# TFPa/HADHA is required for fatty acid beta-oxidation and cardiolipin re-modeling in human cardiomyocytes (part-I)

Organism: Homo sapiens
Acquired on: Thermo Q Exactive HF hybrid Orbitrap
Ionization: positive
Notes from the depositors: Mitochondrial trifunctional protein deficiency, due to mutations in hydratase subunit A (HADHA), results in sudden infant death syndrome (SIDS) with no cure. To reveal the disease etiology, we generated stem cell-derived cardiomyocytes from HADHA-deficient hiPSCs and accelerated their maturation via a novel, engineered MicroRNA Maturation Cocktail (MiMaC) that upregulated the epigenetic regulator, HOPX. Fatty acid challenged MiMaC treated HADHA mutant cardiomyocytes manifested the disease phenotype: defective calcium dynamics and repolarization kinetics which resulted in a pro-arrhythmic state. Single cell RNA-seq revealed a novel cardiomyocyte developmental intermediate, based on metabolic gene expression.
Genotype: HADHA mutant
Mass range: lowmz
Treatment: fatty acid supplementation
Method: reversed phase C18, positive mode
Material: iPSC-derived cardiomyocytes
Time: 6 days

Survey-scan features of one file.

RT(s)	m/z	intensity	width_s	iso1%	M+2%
337	769.6226	5.1e5	2	-	-
337	777.6472	4.5e5	2	-	-
337	179.6450	3.5e5	4	-	-
337	179.8912	2.6e5	4	-	-
337	759.6368	2.7e5	3	-	-
338	192.1347	1.7e6	4	14	-
338	764.5598	1.3e6	4	46	-
338	192.1403	1.1e6	4	-	-
338	192.3856	8.9e5	4	-	-
338	627.5340	8.8e5	3	43	-
338	803.6641	7.4e5	3	54	-
338	186.1351	6.9e5	4	-	-
338	192.3912	5.5e5	4	-	-
338	603.5342	5.0e5	5	-	-
338	759.5720	4.1e5	4	-	-
338	186.3861	3.2e5	3	-	-
338	724.5263	3.0e5	2	-	-
338	714.5428	1.7e5	8	-	-
338	186.1402	5.9e5	4	-	-
338	855.6575	5.2e5	3	-	-
338	658.5848	3.6e5	3	-	-
338	159.0302	5.9e5	8	-	-
338	233.1119	4.2e5	2	-	-
338	213.2294	2.7e5	2	-	-
339	820.5836	2.4e5	8	-	-
339	863.6349	2.0e6	6	32	-
339	934.6372	1.0e6	4	47	-
339	790.5285	9.5e5	4	-	-
340	186.1439	1.3e6	4	-	-
340	766.5351	1.2e6	5	52	-
340	657.5812	8.9e5	4	-	-
340	186.1492	7.1e5	4	-	-
340	186.3948	6.1e5	4	-	-
340	167.0339	3.0e5	2	-	-
340	279.1519	4.0e5	6	-	-
340	352.2482	3.8e5	4	-	-
340	186.3999	3.3e5	4	-	-
340	917.6101	3.3e5	4	-	-
340	124.0870	3.3e5	4	-	-
340	124.9998	2.7e5	8	-	-
340	818.6008	3.1e5	3	-	-
341	180.1492	5.1e5	5	-	-
341	775.5707	4.0e5	6	-	-
341	413.2660	3.1e5	3	-	-
341	811.6690	2.3e5	3	-	-
341	224.2006	2.2e5	6	-	-
341	742.5721	1.9e6	4	47	-
341	180.1440	8.4e5	4	-	-
341	793.5919	2.6e5	7	-	-
341	180.3997	2.2e5	4	-	-
342	180.3950	3.6e5	4	-	-
342	560.5206	3.4e5	3	-	-
342	447.3464	2.5e5	4	-	-
342	198.6482	2.5e5	4	-	-
342	214.1011	6.5e5	2	-	-
342	304.2089	4.8e5	3	-	-
342	610.6246	5.1e5	4	-	-
342	700.5277	2.5e5	4	-	-
343	532.4392	2.1e6	6	39	-
343	821.6243	1.8e6	4	-	-
343	203.1503	1.4e6	5	13	-
343	559.5171	1.2e6	4	-	-
343	203.1565	8.4e5	5	-	-
343	203.4011	7.4e5	5	-	-
343	515.4126	6.3e5	6	44	-
343	782.6053	6.0e5	8	64	-
343	888.6466	6.0e5	4	-	-
343	134.3811	5.1e5	4	-	-
343	203.4071	4.5e5	5	-	-
343	581.5729	3.8e5	4	-	-
343	134.3842	3.5e5	4	-	-
343	1074.0618	3.5e5	2	54	-
343	282.2796	2.2e5	7	-	-
343	560.4709	1.9e5	9	-	-
343	193.6469	1.8e5	4	-	-
343	772.5747	2.8e5	5	-	-
344	130.1612	3.8e5	19	-	-
344	226.2165	2.8e5	5	-	-
344	792.5892	5.5e5	8	-	-
344	192.6530	2.1e5	7	-	-
344	195.1227	1.7e5	5	-	-
344	812.6878	6.6e5	4	-	-
344	537.3948	1.7e5	5	-	-
345	748.5289	9.4e5	5	42	-
345	192.6481	4.0e5	4	-	-
345	188.1412	3.0e5	5	-	-
345	181.6327	2.6e5	4	-	-
345	188.3874	1.9e5	6	-	-
345	210.6442	1.9e5	4	-	-
345	188.3918	1.8e5	4	-	-
345	192.8993	1.7e5	5	-	-
345	186.6479	2.0e6	4	-	-
345	186.6533	1.4e6	4	-	-
345	186.8987	9.5e5	4	-	-
345	186.9040	5.7e5	4	-	-
345	188.1361	5.2e5	6	-	-
345	808.6219	3.8e5	4	-	-
345	187.1500	1.9e5	4	-	-
346	756.5526	5.5e5	3	29	-
346	180.1593	5.2e5	11	-	-
